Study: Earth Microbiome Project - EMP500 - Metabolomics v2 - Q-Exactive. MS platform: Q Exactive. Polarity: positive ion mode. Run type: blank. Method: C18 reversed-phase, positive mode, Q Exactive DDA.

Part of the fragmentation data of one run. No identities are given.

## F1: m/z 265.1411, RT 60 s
265.1405 100
188.0622 15
81.0700 14
95.0856 12
69.0702 12
97.1012 11
55.0183 9

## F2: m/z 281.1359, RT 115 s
281.1354 100
281.0998 26
281.0662 19
281.1656 9

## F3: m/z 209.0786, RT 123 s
209.0783 100
149.0596 10
125.0596 9
149.0959 8
177.0549 7
107.0852 6
121.1014 5
123.0806 5
203.9376 5
191.1066 4
194.0210 4
121.0645 4
135.1161 4
109.0642 3
105.0691 3
151.0748 3
197.2319 3
145.1008 3
78.0017 3
150.0637 2

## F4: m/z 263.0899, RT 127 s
263.0902 100
81.0338 39
87.0439 17
81.0699 10
159.0804 7

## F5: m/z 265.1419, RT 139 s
265.1414 100
205.1223 11
207.0999 11
99.0441 9
247.1313 8
81.0700 7
247.0963 7
219.1012 7
123.0803 6
205.0867 6
135.1156 6
121.1010 6
247.2430 5
95.0854 5
187.0752 5
102.0914 5
159.0801 5
145.1010 5
187.1122 4
93.0697 4
159.1179 4
127.0390 4

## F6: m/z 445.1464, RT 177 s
445.1501 100
415.1385 16
248.0659 12
150.0914 9
123.0438 8
113.9826 7
160.7987 7

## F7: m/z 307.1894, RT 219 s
307.1880 100
99.0441 9
123.0803 8
289.1734 8
71.0494 5
163.1119 5
121.1011 5
121.0647 5
149.0958 5
107.0856 5
151.0752 4
207.0993 4
95.0853 4
125.0959 4
93.0698 4
135.0803 4
119.0855 4
81.0700 4
95.0492 4
207.1377 4
221.1171 4
201.0909 4

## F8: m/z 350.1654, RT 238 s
350.1646 100
332.1903 6
107.0492 5
306.1748 4
292.1646 4
165.0914 3
149.0599 3
296.1719 3
108.0522 3
158.2070 3
272.0965 3
122.1041 3
280.0804 3
126.1001 3
98.9353 3
222.1218 2
123.0800 2
55.9034 2

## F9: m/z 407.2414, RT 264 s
407.2450 100
153.0909 11
125.0961 11
149.0960 9
111.0804 9
95.0854 8
191.1045 8
291.1558 8
107.0853 7
123.0419 7
109.0647 7
139.0751 7
97.0647 7
81.0700 7
161.0959 7
265.1400 6
99.0804 6
99.0436 6
121.1014 6
150.0993 6
125.0591 6
147.1161 5

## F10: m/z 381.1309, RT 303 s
381.1360 100
223.1309 26
95.0855 21
111.0802 16
133.1012 16
335.2200 15
55.0548 15
83.0493 14
93.0700 14
81.0700 14
123.0799 13
163.0731 11
127.1121 11
99.0441 11
125.0959 11
95.0493 11
209.1171 11
85.0649 10
119.0855 10
153.0911 10
67.0546 9
109.1013 9

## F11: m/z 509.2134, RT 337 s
509.2139 100
95.0854 13
125.0963 12
109.1011 11
275.2002 10
107.0853 9
127.1115 8
121.1009 8
81.0699 8
227.1267 8
149.0962 8
83.0856 7
71.0494 7
97.1012 7
163.1113 7
93.0703 7
143.1070 7
147.1171 6
67.0544 6
99.0803 6
105.0699 6
155.1064 6

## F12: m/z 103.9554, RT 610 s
62.9294 100
71.6527 4
67.4836 4
56.2391 3
62.7394 3
54.4957 3
56.6153 3

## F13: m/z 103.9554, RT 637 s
62.9294 100
79.8237 6
92.1782 6
66.1092 6
98.5301 6
74.9235 6
70.5067 5
56.6296 5
53.5136 5

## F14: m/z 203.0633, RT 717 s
203.0635 100
111.9683 68
129.9787 34
152.9944 7
103.0020 4
193.9621 3
163.1634 3
66.0393 3

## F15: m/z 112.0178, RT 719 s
70.9420 100
89.0019 64
88.9523 52
98.0071 31
106.9628 13
88.0042 7
71.9404 6
97.0094 3
79.9965 2
107.0124 1
72.9373 1
59.9306 1

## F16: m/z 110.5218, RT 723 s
87.0041 100
77.9989 15
88.0042 12
72.9373 7
96.0092 6
90.9476 5
97.0095 5
108.9582 2
68.9430 1
55.9348 1

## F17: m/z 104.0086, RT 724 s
97.0076 100
62.9294 25
78.9972 15
99.0032 6
60.9869 5
58.0656 2

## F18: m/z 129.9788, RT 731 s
87.0041 100
113.9635 26
97.0076 25
88.9526 23
125.9609 14
70.9420 12
96.0093 11
111.9683 9
77.9989 8
107.9503 7
71.9295 7
120.0237 7
129.9790 6
106.9629 5
86.0064 4
89.9399 3
72.9373 3
78.9972 3
118.9676 3
80.9316 2
84.0807 2
88.9081 2

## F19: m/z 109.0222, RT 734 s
67.9352 100
87.0040 17
86.0064 13
72.9374 9
90.9477 6
68.9429 6
85.9454 5
67.0545 4
51.9405 4
103.9560 3
68.9352 2
95.0116 2
77.9989 2
77.0013 1
96.0092 1
81.0701 1
